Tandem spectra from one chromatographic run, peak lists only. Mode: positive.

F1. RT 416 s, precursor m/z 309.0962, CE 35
(294.2041, 12), (290.8377, 70), (282.2720, 9), (281.0145, 10), (273.1863, 20), (267.8687, 32), (263.0824, 17), (255.1721, 11), (252.1147, 15), (244.9884, 25), (242.9912, 20), (231.1317, 20), (227.0865, 12), (204.1745, 7), (203.1085, 17), (199.0512, 14), (170.9382, 6), (164.9897, 51), (147.1334, 29), (127.0217, 100), (98.9319, 8), (96.9558, 12)

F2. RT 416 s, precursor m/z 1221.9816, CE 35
(1202.2920, 4), (1090.8176, 8), (1090.0698, 100), (991.2231, 7), (990.0988, 64), (978.1185, 16), (958.1110, 4), (890.1616, 13), (879.0963, 12), (878.0504, 38), (867.3207, 7), (778.3656, 5), (777.6555, 4), (767.3485, 3), (765.9913, 4), (634.1011, 6), (534.2094, 5)

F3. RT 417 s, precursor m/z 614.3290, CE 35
(604.7603, 5), (597.1868, 18), (596.2841, 100), (591.2718, 55), (551.7972, 46), (534.8344, 11), (521.0798, 13), (464.2495, 11), (203.1426, 22)

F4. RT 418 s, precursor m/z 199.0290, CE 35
(181.0909, 11), (180.1229, 5), (163.1746, 4), (157.8745, 100), (128.1263, 10), (125.0925, 6), (120.9793, 15), (114.1197, 8), (110.9488, 24), (108.9487, 4), (107.0137, 18), (100.0700, 11), (96.9652, 27), (95.0741, 17), (93.0039, 9), (85.9633, 5), (83.0450, 28), (81.0547, 15), (79.0037, 5), (72.0654, 4), (69.0517, 11), (67.0062, 4)

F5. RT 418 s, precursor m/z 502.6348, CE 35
(496.9472, 19), (488.8637, 45), (484.5567, 49), (479.9892, 28), (466.6584, 17), (465.9859, 35), (461.8583, 9), (457.1906, 94), (456.0231, 83), (446.1259, 18), (443.6949, 29), (428.1098, 100), (423.0578, 13), (416.2000, 23), (395.1104, 19), (367.1624, 23), (274.2451, 18)

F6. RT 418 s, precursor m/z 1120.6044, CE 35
(1105.4570, 61), (1084.9948, 21), (1021.2251, 27), (990.0969, 100), (889.9283, 17), (778.0396, 27), (646.2573, 17)

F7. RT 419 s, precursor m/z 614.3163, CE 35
(596.9700, 21), (595.8873, 100), (587.8728, 15), (587.0329, 19), (585.5444, 67), (572.6152, 55), (568.1086, 9), (566.7258, 25), (520.2924, 9), (450.0710, 35), (329.7518, 9)

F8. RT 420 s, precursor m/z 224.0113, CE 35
(209.7711, 5), (208.1589, 25), (207.0924, 21), (206.0699, 11), (205.0771, 11), (200.9014, 6), (196.2011, 6), (195.1117, 8), (182.8974, 100), (178.0306, 7), (177.0073, 4), (159.1457, 4), (151.9962, 3), (151.0878, 4)

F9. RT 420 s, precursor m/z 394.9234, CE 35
(380.8241, 47), (378.0298, 14), (376.9863, 100), (374.2275, 28), (372.1080, 65), (366.8189, 22), (354.4274, 21), (352.1270, 23), (349.9728, 38), (349.0061, 26), (348.2585, 13), (341.2049, 41), (338.0254, 15), (323.1578, 25), (297.7760, 32), (293.1215, 67), (264.9848, 50), (262.8083, 24), (255.2357, 28), (254.2518, 16), (217.1437, 15), (192.9543, 17)

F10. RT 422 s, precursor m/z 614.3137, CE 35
(606.2521, 29), (604.8685, 80), (596.7551, 27), (595.4930, 100), (593.4368, 71), (589.8439, 37), (588.4688, 40), (585.2399, 62), (577.1765, 26), (568.2173, 45), (567.5449, 65), (554.6712, 72), (525.7507, 35), (427.1387, 56), (384.7579, 18)

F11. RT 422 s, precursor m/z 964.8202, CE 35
(947.3125, 100), (946.5291, 17), (918.5128, 26), (912.4396, 37), (895.8214, 20), (894.0383, 13), (884.8790, 40), (849.1332, 35), (796.9183, 41)

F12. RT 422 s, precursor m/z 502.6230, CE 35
(493.3078, 100), (485.0173, 28), (484.3902, 25), (481.7381, 17), (461.2093, 15), (459.8336, 59), (440.7682, 16), (430.9933, 22), (428.5219, 15), (405.1463, 27), (386.7432, 5), (366.9893, 7), (296.0424, 21)

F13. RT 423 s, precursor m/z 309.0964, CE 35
(294.3288, 10), (293.6836, 6), (291.3149, 21), (290.6855, 45), (281.1733, 15), (267.8931, 34), (263.1582, 8), (253.0323, 8), (252.1785, 14), (251.0356, 6), (245.0588, 6), (242.9608, 7), (231.0013, 14), (227.0347, 6), (217.0563, 12), (207.1785, 7), (203.0084, 6), (198.9732, 9), (164.9769, 31), (146.9751, 43), (126.9424, 100), (96.9506, 7)

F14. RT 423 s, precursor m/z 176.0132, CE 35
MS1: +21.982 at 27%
(157.9501, 100), (153.0994, 4), (148.8808, 3), (148.0253, 19), (134.9804, 37), (133.0952, 5), (129.9234, 14)

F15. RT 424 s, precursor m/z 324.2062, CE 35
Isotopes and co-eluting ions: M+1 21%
(307.0013, 3), (269.2173, 100), (268.1396, 55), (212.0950, 3)

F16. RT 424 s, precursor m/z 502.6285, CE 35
(484.9415, 76), (484.1646, 45), (481.6895, 23), (480.1191, 63), (479.1269, 32), (460.9492, 81), (457.2111, 36), (456.0717, 51), (453.7640, 7), (439.8729, 11), (423.1242, 20), (414.9914, 100), (409.3117, 26), (405.0821, 25), (402.0099, 29), (329.7878, 16), (307.0068, 35), (301.1301, 10), (281.2689, 26), (274.0327, 29)

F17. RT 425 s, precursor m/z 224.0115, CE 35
(208.9964, 4), (208.0318, 27), (207.1359, 31), (206.1304, 32), (205.1203, 14), (200.8614, 8), (196.0996, 5), (195.1741, 5), (187.0276, 7), (182.9712, 100), (180.0522, 5), (178.1395, 4), (177.0468, 4), (168.0161, 3), (153.0512, 4), (152.1795, 6), (149.1484, 4)

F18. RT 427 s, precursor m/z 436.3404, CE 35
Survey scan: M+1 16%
(417.8145, 3), (395.2624, 4), (391.0582, 100), (390.0044, 6), (278.9364, 6)

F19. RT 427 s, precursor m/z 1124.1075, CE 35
(1095.5889, 33), (992.0200, 100), (990.8628, 16), (860.2955, 8), (779.9882, 11), (778.1718, 23), (772.4503, 24)

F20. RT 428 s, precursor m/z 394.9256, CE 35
(389.2448, 23), (386.8866, 19), (385.3775, 41), (383.9246, 25), (378.1936, 19), (377.3328, 49), (376.2911, 36), (363.3043, 32), (358.1440, 18), (353.6867, 100), (350.9383, 21), (348.6656, 62), (334.9884, 14), (313.0690, 14), (311.0312, 16), (309.1707, 22), (293.0546, 18), (281.3115, 9), (265.0692, 16), (247.1558, 10), (227.1328, 13), (200.9678, 12)

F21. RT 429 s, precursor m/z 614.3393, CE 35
(606.0583, 100), (597.1285, 62), (596.0300, 100), (595.3111, 87), (579.6120, 38), (577.6610, 25), (572.8477, 23), (568.0486, 25), (565.9228, 52), (549.8713, 28), (545.8256, 15), (520.6815, 13), (486.3364, 41), (463.4562, 39)

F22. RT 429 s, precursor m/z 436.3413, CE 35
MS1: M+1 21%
(417.8055, 5), (391.0193, 100), (149.0077, 7)

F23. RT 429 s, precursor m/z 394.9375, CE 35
(382.7054, 27), (377.0016, 35), (373.9378, 24), (372.0063, 19), (366.8357, 16), (365.1334, 27), (361.3797, 24), (357.1049, 17), (353.9711, 100), (353.2569, 25), (351.3568, 16), (349.4009, 18), (348.2487, 42), (338.9878, 31), (335.3470, 24), (323.0337, 28), (311.1998, 27), (309.0169, 35), (283.1261, 25), (278.0935, 19), (266.0699, 13), (265.0900, 27)

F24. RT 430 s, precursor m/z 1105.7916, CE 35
(1096.9778, 29), (1044.7549, 100)

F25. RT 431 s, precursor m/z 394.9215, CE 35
(385.9247, 10), (379.1740, 12), (376.9127, 100), (373.7150, 28), (372.1225, 9), (367.9525, 5), (354.9401, 9), (352.3374, 9), (350.1170, 4), (349.2510, 35), (339.0551, 23), (308.3127, 16), (304.2169, 17), (293.0752, 15), (269.2536, 12), (265.2353, 5), (248.2871, 12), (244.2281, 8), (241.2597, 11), (187.0180, 6), (168.9135, 10), (154.9589, 12)

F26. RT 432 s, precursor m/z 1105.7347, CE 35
(1069.7520, 100)

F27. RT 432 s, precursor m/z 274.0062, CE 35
(256.1194, 31), (255.2131, 15), (253.9789, 7), (250.9236, 18), (246.2555, 18), (245.3109, 21), (241.2804, 6), (233.0007, 100), (231.8710, 14), (230.2064, 14), (228.1348, 12), (217.2386, 6), (216.0728, 13), (215.2073, 8), (214.0697, 7), (212.8453, 12), (192.1547, 11), (163.1162, 8), (147.0035, 7), (145.1294, 9), (144.0627, 11), (135.0349, 12)

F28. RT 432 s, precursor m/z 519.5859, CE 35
(510.4838, 3), (503.1193, 60), (500.8658, 84), (496.0823, 3), (491.7951, 3), (490.5557, 7), (477.9840, 18), (476.9402, 16), (473.0247, 20), (456.0881, 5), (439.9893, 17), (433.1063, 54), (415.2464, 20), (299.1686, 5), (281.0471, 100), (271.1729, 19), (205.0767, 20)

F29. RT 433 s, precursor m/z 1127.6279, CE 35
(1114.6987, 100), (1109.6140, 41), (1080.6052, 40)

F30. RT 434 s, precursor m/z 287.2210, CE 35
(269.0887, 27), (268.2834, 11), (259.1537, 16), (245.9144, 16), (241.0226, 6), (225.0932, 8), (222.8626, 4), (215.1948, 7), (203.0395, 100), (202.0257, 15), (198.9293, 3)

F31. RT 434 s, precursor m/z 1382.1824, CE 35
(1335.6056, 100)

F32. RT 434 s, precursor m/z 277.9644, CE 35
(260.0487, 12), (259.2980, 11), (255.0636, 5), (250.0248, 6), (236.9991, 56), (236.1122, 32), (235.1715, 100), (231.1501, 6), (219.2264, 4)

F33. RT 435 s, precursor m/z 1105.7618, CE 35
(1087.8894, 100)

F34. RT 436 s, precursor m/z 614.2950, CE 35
(600.7620, 20), (597.2389, 9), (596.0196, 23), (594.7369, 14), (592.3388, 7), (587.4630, 14), (572.8389, 24), (570.8668, 7), (567.6282, 15), (564.6265, 20), (550.3930, 100), (521.1755, 23), (463.9537, 28), (325.1479, 26)

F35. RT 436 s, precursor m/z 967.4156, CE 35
(911.5775, 47), (880.9424, 100), (697.8798, 57)

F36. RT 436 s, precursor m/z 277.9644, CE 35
(259.9142, 22), (259.1748, 11), (237.0247, 53), (235.2321, 100), (232.0368, 5), (222.2043, 4), (221.2291, 4), (201.1238, 3), (171.8597, 4)

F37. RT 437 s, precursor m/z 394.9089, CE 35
(389.4318, 51), (385.7831, 70), (377.2104, 93), (376.1912, 100), (371.7755, 9), (366.8763, 53), (358.1195, 16), (353.8136, 82), (352.1487, 51), (349.2310, 60), (339.8499, 34), (325.2184, 87), (313.2332, 9), (311.0758, 38), (308.1133, 11), (293.1391, 22), (281.1811, 36), (258.8690, 29), (250.8601, 27), (228.0662, 25), (193.1747, 67), (154.9984, 10)

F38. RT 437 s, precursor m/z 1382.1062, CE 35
(1307.5424, 100)

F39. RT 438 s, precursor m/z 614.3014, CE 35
(601.9062, 58), (597.9036, 15), (595.9350, 100), (584.8000, 17), (577.7482, 56), (575.1778, 71), (573.5400, 44), (567.9125, 18), (552.1474, 56), (534.1981, 29), (522.0162, 25), (501.9688, 28), (487.8194, 56)

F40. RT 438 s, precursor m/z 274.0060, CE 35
(257.0085, 7), (256.0988, 95), (255.1494, 75), (250.8543, 15), (246.2354, 49), (243.9091, 20), (232.8867, 100), (231.1535, 9), (228.0909, 30), (227.2308, 9), (217.2655, 26), (216.1280, 10), (215.2237, 5), (212.1674, 10), (203.1411, 24), (191.1127, 6), (169.9249, 16), (163.1850, 28), (161.2041, 7), (148.0227, 8), (141.9176, 8), (130.9949, 5)

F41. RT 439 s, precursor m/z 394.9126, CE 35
(385.3765, 29), (381.3700, 21), (374.4223, 80), (368.0876, 61), (366.9294, 35), (354.1024, 83), (353.0815, 98), (350.2270, 38), (349.3121, 62), (339.3077, 31), (330.9412, 59), (314.9528, 20), (302.1183, 30), (287.2148, 40), (283.1078, 21), (265.0789, 26), (248.9319, 22), (187.0834, 20), (185.9664, 100), (149.0742, 20), (146.9413, 28), (144.9837, 25)

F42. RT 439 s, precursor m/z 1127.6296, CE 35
(1100.2954, 42), (1048.2976, 100), (996.3651, 98)

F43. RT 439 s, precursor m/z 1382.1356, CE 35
(917.6687, 100)

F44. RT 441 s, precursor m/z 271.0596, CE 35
(257.2750, 6), (253.1450, 100), (247.9923, 6), (243.1333, 32), (229.9476, 24), (229.0123, 33), (226.0497, 6), (225.1055, 31), (215.2033, 9), (211.0177, 17), (203.0935, 65), (199.9064, 7), (197.0473, 7), (190.8234, 5), (187.2290, 6), (183.9021, 7), (173.1817, 6), (158.9912, 6), (153.0567, 54), (149.0472, 4), (147.1759, 15), (145.1675, 8)

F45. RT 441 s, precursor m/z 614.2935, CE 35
(603.8208, 12), (601.4882, 45), (596.7211, 100), (594.0479, 100), (591.0703, 21), (586.9734, 21), (572.6782, 30), (569.6623, 21), (568.3154, 45), (553.7169, 4), (539.7848, 6), (535.0103, 30), (526.0506, 16), (479.4196, 25), (472.5159, 30), (356.3372, 23), (333.4053, 16), (323.7072, 19), (283.1356, 7), (242.9769, 16)

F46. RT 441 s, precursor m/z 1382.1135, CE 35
(1368.5358, 100)

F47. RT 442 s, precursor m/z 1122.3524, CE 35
(1082.9617, 12), (1078.2931, 3), (991.2269, 39), (990.1926, 100), (970.2117, 7), (891.3579, 15), (890.1440, 57), (879.1674, 35), (878.0914, 36), (790.1459, 5), (779.4090, 4), (778.1675, 32), (766.7087, 9), (766.0629, 9), (746.0694, 9), (698.1930, 4), (678.1702, 7), (666.0819, 6), (664.1246, 4), (567.3858, 4)

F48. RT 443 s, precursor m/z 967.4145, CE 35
(948.2484, 41), (946.9565, 62), (938.9503, 13), (924.4946, 60), (914.3862, 79), (912.4926, 58), (903.7177, 26), (887.3665, 43), (859.9528, 100)

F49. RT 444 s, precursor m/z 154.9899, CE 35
(113.8398, 100)

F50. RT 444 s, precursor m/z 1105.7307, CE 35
(1088.4888, 100)

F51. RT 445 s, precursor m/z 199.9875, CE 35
(158.9514, 100)

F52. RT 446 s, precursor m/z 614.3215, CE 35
(610.7567, 47), (600.4685, 91), (597.1841, 13), (596.5077, 63), (595.2106, 13), (587.7324, 39), (586.4130, 100), (578.6730, 15), (572.8984, 55), (570.7512, 29), (555.7206, 48), (553.1248, 57), (534.9182, 31), (524.4385, 8), (488.6946, 43), (328.0517, 31)

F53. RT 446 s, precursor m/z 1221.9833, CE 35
(1091.3445, 9), (1090.2455, 100), (1089.6176, 8), (1070.2366, 8), (991.2178, 5), (990.1523, 48), (978.2678, 31), (890.2139, 21), (878.3110, 22), (866.1304, 11), (778.0552, 9), (766.9272, 4), (666.1357, 6), (554.2100, 3)

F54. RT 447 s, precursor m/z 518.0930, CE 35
(505.5143, 26), (503.2728, 44), (501.2840, 34), (497.8022, 100), (494.4105, 28), (477.0656, 60), (415.0669, 34), (297.0331, 35), (249.1834, 12), (220.8549, 27)

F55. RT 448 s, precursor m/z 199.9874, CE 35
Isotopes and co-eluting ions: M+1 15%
(158.8529, 100)

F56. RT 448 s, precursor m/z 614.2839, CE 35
(597.4404, 18), (596.6755, 51), (596.0126, 100), (594.8279, 10), (593.4532, 30), (591.1309, 53), (586.9539, 10), (576.6406, 25), (573.6619, 17), (572.6191, 33), (568.5152, 9), (557.6777, 12), (532.9504, 18), (524.0258, 16), (516.8784, 33), (501.0052, 25), (493.8655, 39), (484.3096, 40), (357.2673, 6)

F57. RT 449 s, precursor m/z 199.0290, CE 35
(181.1253, 9), (163.1254, 7), (157.9598, 100), (128.1289, 6), (124.9590, 6), (121.0110, 16), (114.0664, 8), (111.0233, 24), (109.0633, 4), (107.0304, 15), (100.0088, 12), (97.0292, 28), (95.0906, 12), (93.0397, 17), (86.0493, 4), (82.9531, 26), (80.9357, 15), (78.8997, 5), (71.9919, 6), (70.9364, 4), (69.0809, 13), (66.9704, 6)

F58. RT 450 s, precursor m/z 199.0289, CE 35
(181.0339, 9), (180.1630, 6), (163.1582, 5), (157.8802, 100), (128.0280, 10), (125.0513, 8), (121.0837, 13), (114.1335, 10), (111.0932, 25), (109.0461, 6), (107.0055, 18), (99.9774, 11), (96.9809, 29), (95.0302, 15), (92.9390, 13), (85.0993, 5), (84.0914, 6), (82.9550, 36), (80.9557, 18), (79.0303, 5), (69.0300, 18), (66.9789, 5)

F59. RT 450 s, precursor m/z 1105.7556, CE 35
(1046.7203, 36), (1025.2520, 100), (737.7317, 30)

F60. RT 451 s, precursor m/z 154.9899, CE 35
(113.8523, 100)

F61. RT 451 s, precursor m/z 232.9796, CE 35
(217.9800, 11), (215.0928, 3), (209.8387, 15), (191.8252, 100), (176.9248, 4)

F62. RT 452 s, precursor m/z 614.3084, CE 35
(596.5581, 24), (589.9270, 38), (585.7637, 18), (584.3289, 21), (583.0753, 100), (572.5383, 58), (568.6098, 34), (553.8545, 15), (549.9637, 37), (534.9954, 10), (525.4809, 10), (407.3805, 15), (302.2912, 15), (237.1831, 13), (229.1761, 10)

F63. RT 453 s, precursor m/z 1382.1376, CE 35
(1331.3174, 100)

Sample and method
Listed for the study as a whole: Petroselinum crispum, blank sample
MS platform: LTQ-FT (Thermo Fisher Scientific)
Sample: treatment: cultivation shelf grown; tissue: shoot; cultivar: Paramount; organism: Petroselinum crispum
Dataset: LC-MS analysis of parsley
Repository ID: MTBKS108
